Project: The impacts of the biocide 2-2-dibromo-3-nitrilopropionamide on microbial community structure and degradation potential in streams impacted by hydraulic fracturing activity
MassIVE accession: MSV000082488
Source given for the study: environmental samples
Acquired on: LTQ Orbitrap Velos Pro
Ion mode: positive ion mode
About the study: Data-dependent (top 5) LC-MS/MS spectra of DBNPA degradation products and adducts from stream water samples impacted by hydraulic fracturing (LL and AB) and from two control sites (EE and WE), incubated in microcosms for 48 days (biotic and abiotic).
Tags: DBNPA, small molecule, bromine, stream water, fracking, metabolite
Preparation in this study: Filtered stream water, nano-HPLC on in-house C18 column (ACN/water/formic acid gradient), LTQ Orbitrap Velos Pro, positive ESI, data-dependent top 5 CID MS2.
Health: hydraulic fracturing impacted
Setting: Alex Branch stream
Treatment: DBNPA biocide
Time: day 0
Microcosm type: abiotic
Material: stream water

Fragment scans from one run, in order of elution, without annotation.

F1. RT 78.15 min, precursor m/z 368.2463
SMALL PEAKS (<5%): 198.9648 / 322.0347
BIG PEAKS (>25%): 350.0660

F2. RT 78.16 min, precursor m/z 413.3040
MID-SIZE PEAKS (5-25%): 340.7509 / 344.9601 / 377.1133 / 395.2774 / 395.7785 / 396.0695 / 404.7846
BIG PEAKS (>25%): 244.9576 / 301.1411 / 368.0765 / 395.0663 / 395.1240 / 403.7909 / 404.2823

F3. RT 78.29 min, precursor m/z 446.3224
MID-SIZE PEAKS (5-25%): 215.0297 / 288.9661 / 334.1026 / 383.2435 / 401.1772 / 401.9947 / 427.9736 / 429.0013 / 429.0714
BIG PEAKS (>25%): 355.2473 / 358.9882 / 376.9986 / 399.9742 / 402.9781

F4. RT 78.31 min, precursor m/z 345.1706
SMALL PEAKS (<5%): 209.1640 / 265.1777
MID-SIZE PEAKS (5-25%): 176.9828 / 210.1683 / 214.1438 / 242.1389 / 276.9214 / 298.9516 / 326.8981 / 327.1913 / 327.2279
BIG PEAKS (>25%): 158.9723 / 209.1877 / 276.9731

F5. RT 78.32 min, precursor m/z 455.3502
SMALL PEAKS (<5%): 210.1489 / 211.1522 / 227.1949
MID-SIZE PEAKS (5-25%): 209.1650 / 210.1683 / 226.1915 / 336.2282 / 337.2317 / 418.3260 / 437.3394
BIG PEAKS (>25%): 436.3363 / 455.3497

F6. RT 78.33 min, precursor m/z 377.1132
SMALL PEAKS (<5%): 303.0399
MID-SIZE PEAKS (5-25%): 321.0506 / 331.0713
BIG PEAKS (>25%): 349.0818 / 377.1132

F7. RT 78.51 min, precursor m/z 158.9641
SMALL PEAKS (<5%): 59.0243 / 82.0934 / 84.0558 / 85.0423 / 94.8780 / 112.1368 / 125.8618 / 136.8701 / 140.0121 / 142.1270 / 146.0658
MID-SIZE PEAKS (5-25%): 132.0508
BIG PEAKS (>25%): 90.9766 / 114.0400

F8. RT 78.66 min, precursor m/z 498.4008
MID-SIZE PEAKS (5-25%): 226.9513 / 335.2185 / 354.2382 / 391.0616 / 432.0054 / 482.3423
BIG PEAKS (>25%): 337.2107 / 362.9257 / 390.0581 / 430.8661 / 430.9133 / 431.1681 / 481.3015 / 481.3380

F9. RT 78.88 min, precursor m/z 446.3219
SMALL PEAKS (<5%): 378.8594 / 382.2382 / 383.2808 / 399.9717 / 400.1859 / 401.2903
MID-SIZE PEAKS (5-25%): 310.9211 / 383.1852 / 401.9935 / 427.9734 / 428.9826
BIG PEAKS (>25%): 358.9877 / 376.9984 / 402.9777

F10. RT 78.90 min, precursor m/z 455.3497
SMALL PEAKS (<5%): 210.1490 / 211.1523 / 338.2343 / 435.3329
MID-SIZE PEAKS (5-25%): 209.1650 / 210.1684 / 226.1915 / 227.1950 / 336.2284 / 337.2318 / 418.3264
BIG PEAKS (>25%): 436.3367 / 437.3395 / 455.3500

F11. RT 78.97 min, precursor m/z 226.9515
SMALL PEAKS (<5%): 117.1392
MID-SIZE PEAKS (5-25%): 90.9770 / 100.1125
BIG PEAKS (>25%): 158.9648 / 209.1658

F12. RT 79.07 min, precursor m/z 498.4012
MID-SIZE PEAKS (5-25%): 337.2124 / 354.2389 / 371.3056 / 455.0347 / 472.0640 / 480.1183 / 480.3574 / 481.0988
BIG PEAKS (>25%): 390.0605 / 430.8690 / 453.0707 / 453.3459 / 454.0298 / 481.3403

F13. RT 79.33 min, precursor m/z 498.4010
MID-SIZE PEAKS (5-25%): 226.9510 / 337.2130 / 354.2393 / 355.2221 / 390.0586 / 417.1440 / 432.0060 / 455.0313 / 482.3413
BIG PEAKS (>25%): 362.9262 / 430.8667 / 430.9135 / 481.3022 / 481.3377

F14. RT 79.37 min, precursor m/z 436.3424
SMALL PEAKS (<5%): 228.1593
MID-SIZE PEAKS (5-25%): 209.1648 / 210.1488 / 210.1680 / 211.1521 / 227.1947 / 335.2443 / 418.1089 / 436.3362
BIG PEAKS (>25%): 226.1913 / 336.2280 / 337.2314 / 417.3221 / 418.3256

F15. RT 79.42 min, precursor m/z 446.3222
SMALL PEAKS (<5%): 276.3334 / 286.0759 / 299.9573 / 316.3791 / 364.0102 / 377.8417 / 408.1547 / 428.8666
MID-SIZE PEAKS (5-25%): 401.9942 / 427.9749 / 428.9825
BIG PEAKS (>25%): 358.9882 / 376.9987 / 402.9781

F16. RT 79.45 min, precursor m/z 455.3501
SMALL PEAKS (<5%): 210.1490 / 211.1521 / 338.2343 / 435.3329
MID-SIZE PEAKS (5-25%): 209.1649 / 210.1682 / 226.1914 / 227.1949 / 336.2280 / 337.2316 / 418.3260
BIG PEAKS (>25%): 436.3364 / 437.3393 / 455.3496

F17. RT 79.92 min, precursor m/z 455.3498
SMALL PEAKS (<5%): 210.1488 / 211.1521 / 338.2340 / 435.3333
MID-SIZE PEAKS (5-25%): 209.1649 / 210.1682 / 226.1914 / 227.1948 / 336.2280 / 337.2315 / 418.3256
BIG PEAKS (>25%): 436.3363 / 437.3392 / 455.3495

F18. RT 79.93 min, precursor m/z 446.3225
SMALL PEAKS (<5%): 428.0459
MID-SIZE PEAKS (5-25%): 310.9213 / 378.8434 / 383.1868 / 399.9739 / 401.1750 / 401.9907 / 402.0199 / 427.9716 / 428.9837 / 429.2863
BIG PEAKS (>25%): 358.9878 / 376.9985 / 402.9778

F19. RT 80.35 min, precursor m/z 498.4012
MID-SIZE PEAKS (5-25%): 255.1695 / 354.2389 / 355.2220 / 372.2529 / 382.2337 / 391.0632 / 454.0614 / 454.3459 / 482.2850
BIG PEAKS (>25%): 337.2126 / 390.0579 / 481.3017 / 481.3377 / 482.3416

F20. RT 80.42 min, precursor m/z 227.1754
SMALL PEAKS (<5%): 164.1456
MID-SIZE PEAKS (5-25%): 198.0663 / 216.0768
BIG PEAKS (>25%): 210.1683

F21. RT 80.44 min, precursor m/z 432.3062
SMALL PEAKS (<5%): 280.7127 / 323.8898 / 325.3293 / 333.2003 / 415.0762
MID-SIZE PEAKS (5-25%): 176.7867 / 267.1232 / 320.9186 / 386.0871 / 387.1759 / 418.0879
BIG PEAKS (>25%): 387.0906 / 387.1954 / 414.0804

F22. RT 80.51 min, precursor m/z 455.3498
SMALL PEAKS (<5%): 210.1489 / 211.1524 / 327.2840
MID-SIZE PEAKS (5-25%): 209.1650 / 210.1683 / 226.1915 / 227.1949 / 336.2282 / 337.2317 / 418.3260
BIG PEAKS (>25%): 436.3365 / 437.3394 / 455.3498

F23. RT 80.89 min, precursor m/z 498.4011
MID-SIZE PEAKS (5-25%): 354.2383 / 355.2214 / 371.2654 / 372.2496 / 382.2340 / 454.3460 / 455.0356 / 480.9841 / 481.0983 / 482.2851
BIG PEAKS (>25%): 337.2127 / 481.3022 / 481.3379 / 482.3429

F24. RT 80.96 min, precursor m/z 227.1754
SMALL PEAKS (<5%): 100.1120 / 101.1154 / 216.0768
MID-SIZE PEAKS (5-25%): 198.0660
BIG PEAKS (>25%): 210.1683

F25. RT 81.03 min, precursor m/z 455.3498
SMALL PEAKS (<5%): 211.1523 / 435.3331
MID-SIZE PEAKS (5-25%): 209.1650 / 210.1489 / 226.1915 / 227.1948 / 336.2280 / 337.2318 / 338.2344 / 418.3260
BIG PEAKS (>25%): 210.1683 / 436.3365 / 437.3393 / 455.3498

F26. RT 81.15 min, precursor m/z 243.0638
SMALL PEAKS (<5%): 197.9615 / 198.1490
MID-SIZE PEAKS (5-25%): 196.9538 / 215.0689 / 224.9934 / 225.1598 / 225.9775 / 238.9726
BIG PEAKS (>25%): 169.0271 / 187.0377 / 197.0332 / 197.0584 / 225.0646 / 226.1438

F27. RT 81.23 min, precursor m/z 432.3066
SMALL PEAKS (<5%): 417.8562
MID-SIZE PEAKS (5-25%): 119.9950 / 208.9540 / 210.9501 / 318.9216 / 321.9224 / 322.9167 / 386.0874 / 387.1789 / 387.1978 / 415.0838
BIG PEAKS (>25%): 320.9193 / 387.0909 / 414.0801

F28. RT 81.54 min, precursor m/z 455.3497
SMALL PEAKS (<5%): 418.3260 / 435.3333
MID-SIZE PEAKS (5-25%): 209.1650 / 210.1489 / 210.1683 / 211.1522 / 226.1914 / 227.1948 / 336.2281 / 337.2318 / 338.2343
BIG PEAKS (>25%): 436.3366 / 437.3394 / 455.3499

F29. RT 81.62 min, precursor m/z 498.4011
MID-SIZE PEAKS (5-25%): 230.9118 / 230.9487 / 244.2012 / 306.3486 / 354.2407 / 358.7721 / 369.3247 / 371.3034 / 383.2372 / 480.9839 / 481.0957
BIG PEAKS (>25%): 453.3435 / 480.3540 / 481.3382

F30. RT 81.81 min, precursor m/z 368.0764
SMALL PEAKS (<5%): 227.1755 / 228.1595 / 242.1752 / 359.2145
MID-SIZE PEAKS (5-25%): 210.1489
BIG PEAKS (>25%): 337.2122 / 350.0661 / 351.0694

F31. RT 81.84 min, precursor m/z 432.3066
MID-SIZE PEAKS (5-25%): 169.9129 / 210.9504 / 228.9693 / 281.1746 / 351.1969 / 358.2138 / 372.3571 / 376.6728 / 386.0873 / 403.7623
BIG PEAKS (>25%): 320.9192 / 322.9165 / 387.0903 / 414.0803

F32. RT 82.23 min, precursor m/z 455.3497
SMALL PEAKS (<5%): 435.3327
MID-SIZE PEAKS (5-25%): 210.1488 / 211.1522 / 226.1914 / 227.1948 / 336.2280 / 337.2317 / 338.2345 / 418.3256
BIG PEAKS (>25%): 209.1649 / 210.1682 / 436.3364 / 437.3392 / 455.3498

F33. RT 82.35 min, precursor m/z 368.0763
SMALL PEAKS (<5%): 210.1490
BIG PEAKS (>25%): 337.2123 / 350.0662 / 351.0694

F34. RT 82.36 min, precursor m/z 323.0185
MID-SIZE PEAKS (5-25%): 196.1333 / 251.0339 / 295.0237 / 305.2224
BIG PEAKS (>25%): 304.0241 / 305.0275 / 323.0186

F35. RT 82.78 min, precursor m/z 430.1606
SMALL PEAKS (<5%): 113.9474 / 120.0237 / 359.9522 / 367.4450 / 389.1956 / 412.2462
MID-SIZE PEAKS (5-25%): 208.9536 / 318.9225 / 368.0777 / 384.7658 / 412.2826 / 413.0768
BIG PEAKS (>25%): 320.9193 / 385.1031

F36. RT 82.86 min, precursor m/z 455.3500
SMALL PEAKS (<5%): 210.1488 / 211.1523 / 418.3261
MID-SIZE PEAKS (5-25%): 209.1649 / 210.1682 / 226.1913 / 227.1949 / 336.2281 / 337.2316 / 338.2342 / 435.3332
BIG PEAKS (>25%): 436.3364 / 437.3392 / 455.3497

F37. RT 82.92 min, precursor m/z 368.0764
SMALL PEAKS (<5%): 210.1490
BIG PEAKS (>25%): 337.2122 / 350.0660 / 351.0693

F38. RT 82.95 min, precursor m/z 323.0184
SMALL PEAKS (<5%): 196.1333 / 296.0267
MID-SIZE PEAKS (5-25%): 251.0339 / 295.0237 / 305.2222
BIG PEAKS (>25%): 304.0241 / 305.0275 / 323.0187

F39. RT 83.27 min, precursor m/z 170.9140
MID-SIZE PEAKS (5-25%): 57.9931 / 65.0976 / 66.0249 / 80.1154 / 102.9489 / 105.0356 / 106.0194 / 119.9958 / 120.0237 / 136.0058 / 152.9033 / 165.0355 / 168.8277
BIG PEAKS (>25%): 170.9141

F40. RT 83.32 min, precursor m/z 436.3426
SMALL PEAKS (<5%): 228.1595 / 326.2798 / 335.2442
MID-SIZE PEAKS (5-25%): 210.1489 / 210.1682 / 211.1522 / 436.3365
BIG PEAKS (>25%): 209.1649 / 226.1915 / 227.1948 / 336.2282 / 337.2316 / 417.3224 / 418.3258

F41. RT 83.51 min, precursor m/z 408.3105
SMALL PEAKS (<5%): 203.2191 / 213.0099 / 293.1873
MID-SIZE PEAKS (5-25%): 119.9954 / 182.9361 / 251.0466 / 292.1989 / 321.8257 / 345.0134 / 367.1362 / 391.1617
BIG PEAKS (>25%): 363.2530 / 389.8053 / 390.9109

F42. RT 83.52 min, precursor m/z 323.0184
SMALL PEAKS (<5%): 196.1333 / 305.2223
MID-SIZE PEAKS (5-25%): 251.0339 / 295.0237
BIG PEAKS (>25%): 304.0241 / 305.0275 / 323.0186

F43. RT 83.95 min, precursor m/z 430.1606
SMALL PEAKS (<5%): 117.9953 / 122.8773 / 279.0291 / 319.9241 / 360.0274 / 384.7653 / 412.2467 / 412.2805
MID-SIZE PEAKS (5-25%): 208.9533 / 318.9223 / 368.0772 / 413.0772
BIG PEAKS (>25%): 320.9193 / 385.1031

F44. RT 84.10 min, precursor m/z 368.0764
MID-SIZE PEAKS (5-25%): 337.2122 / 350.0660
BIG PEAKS (>25%): 351.0694

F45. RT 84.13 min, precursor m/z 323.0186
SMALL PEAKS (<5%): 196.1335 / 223.0387 / 305.2225
MID-SIZE PEAKS (5-25%): 251.0339 / 295.0237 / 305.0275
BIG PEAKS (>25%): 304.0242 / 323.0187

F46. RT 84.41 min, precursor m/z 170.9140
SMALL PEAKS (<5%): 61.8852 / 62.9388 / 84.9459 / 149.9407
MID-SIZE PEAKS (5-25%): 120.0236 / 152.9034
BIG PEAKS (>25%): 170.9140

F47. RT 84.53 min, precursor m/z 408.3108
MID-SIZE PEAKS (5-25%): 120.0235 / 131.0689 / 207.2590 / 249.2145 / 251.0467 / 318.7960 / 361.8574 / 362.8909 / 390.8084 / 391.1644 / 393.6637
BIG PEAKS (>25%): 363.2531 / 389.8051 / 390.9109

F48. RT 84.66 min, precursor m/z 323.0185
SMALL PEAKS (<5%): 196.1332 / 305.2221
MID-SIZE PEAKS (5-25%): 251.0340 / 295.0237 / 305.0276
BIG PEAKS (>25%): 304.0241 / 323.0187

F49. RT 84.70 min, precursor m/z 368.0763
MID-SIZE PEAKS (5-25%): 337.2122 / 350.0660
BIG PEAKS (>25%): 351.0694

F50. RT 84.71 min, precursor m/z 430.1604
SMALL PEAKS (<5%): 225.1205 / 248.0949 / 279.0277 / 341.0761
MID-SIZE PEAKS (5-25%): 120.0237 / 208.9530 / 210.9505 / 342.0193 / 368.0768 / 384.7660 / 413.0766
BIG PEAKS (>25%): 318.9222 / 320.9192 / 385.1030

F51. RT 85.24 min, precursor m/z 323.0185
SMALL PEAKS (<5%): 196.1333 / 305.2226
MID-SIZE PEAKS (5-25%): 251.0339 / 295.0237 / 305.0274
BIG PEAKS (>25%): 304.0241 / 323.0186

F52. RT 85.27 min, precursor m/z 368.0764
MID-SIZE PEAKS (5-25%): 337.2122
BIG PEAKS (>25%): 350.0660 / 351.0693

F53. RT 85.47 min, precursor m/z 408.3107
SMALL PEAKS (<5%): 222.8928 / 223.7906 / 245.2245 / 320.0504 / 386.7121 / 399.1547
MID-SIZE PEAKS (5-25%): 120.0234 / 318.7917 / 345.8215 / 362.8894 / 363.2530 / 390.7995
BIG PEAKS (>25%): 389.8051 / 390.9108

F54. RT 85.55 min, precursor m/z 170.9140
SMALL PEAKS (<5%): 60.0200 / 94.0583
MID-SIZE PEAKS (5-25%): 56.0077 / 67.0484 / 120.0237 / 123.0242 / 136.0060 / 137.0050 / 152.9031 / 165.0397
BIG PEAKS (>25%): 170.9140

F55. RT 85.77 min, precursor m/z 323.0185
SMALL PEAKS (<5%): 196.1334 / 305.2223
MID-SIZE PEAKS (5-25%): 251.0339 / 295.0237 / 305.0276
BIG PEAKS (>25%): 304.0241 / 323.0186

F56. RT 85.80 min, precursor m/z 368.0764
MID-SIZE PEAKS (5-25%): 337.2122 / 350.0660
BIG PEAKS (>25%): 351.0693

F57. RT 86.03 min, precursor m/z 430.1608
SMALL PEAKS (<5%): 111.8792 / 241.7969 / 319.9256 / 342.0157 / 345.2446 / 422.9877
MID-SIZE PEAKS (5-25%): 208.9536 / 210.9500 / 368.0763 / 384.7647 / 413.0768
BIG PEAKS (>25%): 318.9222 / 320.9193 / 385.1031

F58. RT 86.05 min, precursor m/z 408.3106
SMALL PEAKS (<5%): 118.1090 / 127.0382 / 154.9438
MID-SIZE PEAKS (5-25%): 251.0465 / 318.7916 / 361.8558 / 362.8908 / 363.1719 / 363.2535 / 366.7992 / 390.8048 / 391.1605
BIG PEAKS (>25%): 389.8053 / 390.9109

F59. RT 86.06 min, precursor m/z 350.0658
MID-SIZE PEAKS (5-25%): 304.0241 / 350.0660
BIG PEAKS (>25%): 322.0346

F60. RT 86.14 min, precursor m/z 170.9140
SMALL PEAKS (<5%): 65.9139
MID-SIZE PEAKS (5-25%): 51.9893 / 55.9052 / 68.0881 / 73.0311 / 76.9531 / 81.9382 / 94.0237 / 120.0241 / 124.8976 / 152.9035
BIG PEAKS (>25%): 170.9141

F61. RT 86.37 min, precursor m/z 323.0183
SMALL PEAKS (<5%): 196.1334 / 223.0390
MID-SIZE PEAKS (5-25%): 251.0339 / 295.0237 / 305.0276
BIG PEAKS (>25%): 304.0241 / 323.0186

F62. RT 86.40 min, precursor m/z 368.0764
MID-SIZE PEAKS (5-25%): 337.2122 / 350.0660
BIG PEAKS (>25%): 351.0693

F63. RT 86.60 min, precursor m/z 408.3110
SMALL PEAKS (<5%): 116.9850 / 133.9493 / 179.7870 / 231.1129 / 279.3106 / 297.8221 / 359.9236 / 406.0439
MID-SIZE PEAKS (5-25%): 230.8709 / 318.7913 / 362.8902 / 363.2532
BIG PEAKS (>25%): 389.8054 / 390.9107

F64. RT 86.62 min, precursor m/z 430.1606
SMALL PEAKS (<5%): 181.0938 / 210.9504 / 309.0926 / 390.3929 / 412.2455
MID-SIZE PEAKS (5-25%): 208.9532 / 319.9249 / 342.0191 / 368.0760 / 412.2820 / 413.0761
BIG PEAKS (>25%): 318.9223 / 320.9192 / 385.1032

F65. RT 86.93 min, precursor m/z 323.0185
SMALL PEAKS (<5%): 196.1336 / 223.0393
MID-SIZE PEAKS (5-25%): 251.0340 / 295.0237 / 305.0276
BIG PEAKS (>25%): 304.0242 / 323.0187

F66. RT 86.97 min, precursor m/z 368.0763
MID-SIZE PEAKS (5-25%): 337.2122
BIG PEAKS (>25%): 350.0661 / 351.0693

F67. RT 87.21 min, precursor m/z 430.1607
SMALL PEAKS (<5%): 183.0526 / 210.9506 / 215.2712 / 266.0469 / 304.0159 / 319.9260 / 412.2445
MID-SIZE PEAKS (5-25%): 208.9531 / 342.0181 / 368.0763 / 413.0768
BIG PEAKS (>25%): 318.9225 / 320.9194 / 385.1032

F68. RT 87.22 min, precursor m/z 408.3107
SMALL PEAKS (<5%): 240.2054 / 248.7561 / 257.8270 / 289.1891 / 333.3777
MID-SIZE PEAKS (5-25%): 251.0449 / 318.7913 / 362.8899 / 363.2536 / 366.2850 / 390.8058 / 391.1595
BIG PEAKS (>25%): 389.8055 / 390.9108

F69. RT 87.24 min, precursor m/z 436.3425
SMALL PEAKS (<5%): 228.1597 / 326.2808 / 335.2443
MID-SIZE PEAKS (5-25%): 209.1648 / 210.1490 / 210.1682 / 211.1523 / 417.3225 / 436.3367
BIG PEAKS (>25%): 226.1914 / 227.1950 / 336.2282 / 337.2317 / 418.3259

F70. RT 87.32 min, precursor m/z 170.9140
MID-SIZE PEAKS (5-25%): 58.0613 / 63.8855 / 71.9964 / 73.9390 / 90.8766 / 95.1342 / 115.0093 / 120.0236 / 141.1292 / 148.9419 / 148.9471 / 152.9035 / 160.9063
BIG PEAKS (>25%): 170.9141

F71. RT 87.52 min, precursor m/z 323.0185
SMALL PEAKS (<5%): 196.1331 / 223.0391
MID-SIZE PEAKS (5-25%): 251.0339 / 295.0237 / 305.0276
BIG PEAKS (>25%): 304.0241 / 323.0186

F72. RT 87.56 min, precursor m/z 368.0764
MID-SIZE PEAKS (5-25%): 337.2122 / 350.0661
BIG PEAKS (>25%): 351.0694

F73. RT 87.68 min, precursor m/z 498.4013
MID-SIZE PEAKS (5-25%): 337.2143 / 354.2393 / 355.2235 / 370.2335 / 372.2524 / 382.2358 / 418.0764 / 464.2784 / 480.7253 / 482.3436
BIG PEAKS (>25%): 481.3033 / 481.3393 / 481.7360 / 482.2870

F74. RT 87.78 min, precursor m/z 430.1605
SMALL PEAKS (<5%): 106.1346 / 116.9540 / 399.3113
MID-SIZE PEAKS (5-25%): 208.9533 / 210.9506 / 319.9262 / 341.0174 / 342.0183 / 360.0286 / 368.0748 / 413.0780
BIG PEAKS (>25%): 318.9223 / 320.9192 / 385.1030

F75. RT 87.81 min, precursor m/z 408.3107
SMALL PEAKS (<5%): 149.0373 / 169.8764 / 252.9376 / 256.0090 / 260.1422 / 286.8049
MID-SIZE PEAKS (5-25%): 251.0463 / 318.7918 / 362.8908 / 363.2534 / 390.8015 / 395.1844
BIG PEAKS (>25%): 389.8055 / 390.9107

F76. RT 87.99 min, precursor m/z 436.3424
SMALL PEAKS (<5%): 228.1595 / 310.2565 / 417.3234 / 417.9186
MID-SIZE PEAKS (5-25%): 209.1649 / 210.1488 / 210.1684 / 211.1523 / 436.3370
BIG PEAKS (>25%): 226.1915 / 227.1948 / 336.2281 / 337.2316 / 418.3260

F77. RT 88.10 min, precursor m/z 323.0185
SMALL PEAKS (<5%): 196.1332 / 223.0390
MID-SIZE PEAKS (5-25%): 251.0339 / 295.0238 / 305.0276
BIG PEAKS (>25%): 304.0242 / 323.0187

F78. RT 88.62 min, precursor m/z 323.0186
SMALL PEAKS (<5%): 196.1331 / 223.0392
MID-SIZE PEAKS (5-25%): 251.0340 / 295.0237 / 305.0276
BIG PEAKS (>25%): 304.0241 / 323.0186

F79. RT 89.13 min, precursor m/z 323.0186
SMALL PEAKS (<5%): 196.1333
MID-SIZE PEAKS (5-25%): 251.0339 / 295.0237 / 305.0276
BIG PEAKS (>25%): 304.0242 / 323.0186

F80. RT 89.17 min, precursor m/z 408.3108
SMALL PEAKS (<5%): 136.0048 / 194.8283 / 279.9087 / 283.9554 / 345.8404 / 361.8572
MID-SIZE PEAKS (5-25%): 187.1181 / 251.0469 / 318.7913 / 390.8075 / 391.1624
BIG PEAKS (>25%): 363.2543 / 389.8056 / 390.9111

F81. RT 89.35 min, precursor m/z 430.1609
SMALL PEAKS (<5%): 178.0791 / 210.9506 / 228.9891 / 245.9256 / 279.0285 / 389.3145
MID-SIZE PEAKS (5-25%): 208.9534 / 319.9258 / 342.0186 / 368.0764 / 413.0770
BIG PEAKS (>25%): 318.9222 / 320.9193 / 385.1032

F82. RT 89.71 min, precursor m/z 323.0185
SMALL PEAKS (<5%): 196.1333 / 223.0391
MID-SIZE PEAKS (5-25%): 251.0340 / 295.0237 / 305.0275
BIG PEAKS (>25%): 304.0241 / 323.0186

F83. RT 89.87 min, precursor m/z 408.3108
SMALL PEAKS (<5%): 182.8815 / 368.7011
MID-SIZE PEAKS (5-25%): 103.0169 / 119.8469 / 144.8164 / 251.0470 / 303.2528 / 314.9747 / 362.8900 / 363.2533 / 390.8049 / 391.1606
BIG PEAKS (>25%): 389.8056 / 390.9109

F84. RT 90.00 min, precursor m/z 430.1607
SMALL PEAKS (<5%): 120.0234 / 171.1618 / 279.0306 / 319.9253 / 368.8269 / 386.2639
MID-SIZE PEAKS (5-25%): 208.9533 / 210.9494 / 342.0195 / 368.0775 / 413.0766
BIG PEAKS (>25%): 318.9220 / 320.9191 / 385.1030

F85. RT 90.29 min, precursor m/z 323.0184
SMALL PEAKS (<5%): 196.1331 / 223.0387
MID-SIZE PEAKS (5-25%): 251.0339 / 295.0237 / 305.0275
BIG PEAKS (>25%): 304.0241 / 323.0186

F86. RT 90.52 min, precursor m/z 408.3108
SMALL PEAKS (<5%): 120.0240 / 147.1042 / 183.8390 / 193.7664 / 272.1093 / 381.4611
MID-SIZE PEAKS (5-25%): 362.8893 / 390.8072 / 391.1614
BIG PEAKS (>25%): 363.2533 / 389.8055 / 390.9107

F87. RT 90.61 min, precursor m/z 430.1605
SMALL PEAKS (<5%): 120.0241 / 174.9366 / 322.3515 / 412.2834
MID-SIZE PEAKS (5-25%): 208.9533 / 210.9503 / 279.0288 / 319.9253 / 342.0182 / 368.0767 / 413.0761
BIG PEAKS (>25%): 318.9222 / 320.9193 / 385.1032

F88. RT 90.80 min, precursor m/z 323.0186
SMALL PEAKS (<5%): 196.1331 / 223.0389
MID-SIZE PEAKS (5-25%): 251.0339 / 295.0237 / 305.0276
BIG PEAKS (>25%): 304.0241 / 323.0186

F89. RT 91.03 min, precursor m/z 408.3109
SMALL PEAKS (<5%): 174.0891 / 213.1992 / 278.9340 / 293.1870 / 308.3441 / 361.8604 / 373.8826 / 391.1616
MID-SIZE PEAKS (5-25%): 318.7916 / 362.8899 / 363.2532 / 390.8065
BIG PEAKS (>25%): 389.8054 / 390.9109

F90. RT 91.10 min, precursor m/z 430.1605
SMALL PEAKS (<5%): 137.0542 / 272.8794 / 279.0294 / 302.2836 / 314.3222 / 395.0662
MID-SIZE PEAKS (5-25%): 208.9532 / 210.9503 / 319.9256 / 368.0772 / 413.0766
BIG PEAKS (>25%): 318.9223 / 320.9193 / 385.1032

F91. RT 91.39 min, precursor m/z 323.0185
SMALL PEAKS (<5%): 196.1334 / 223.0392
MID-SIZE PEAKS (5-25%): 251.0340 / 295.0237 / 305.0276
BIG PEAKS (>25%): 304.0242 / 323.0186
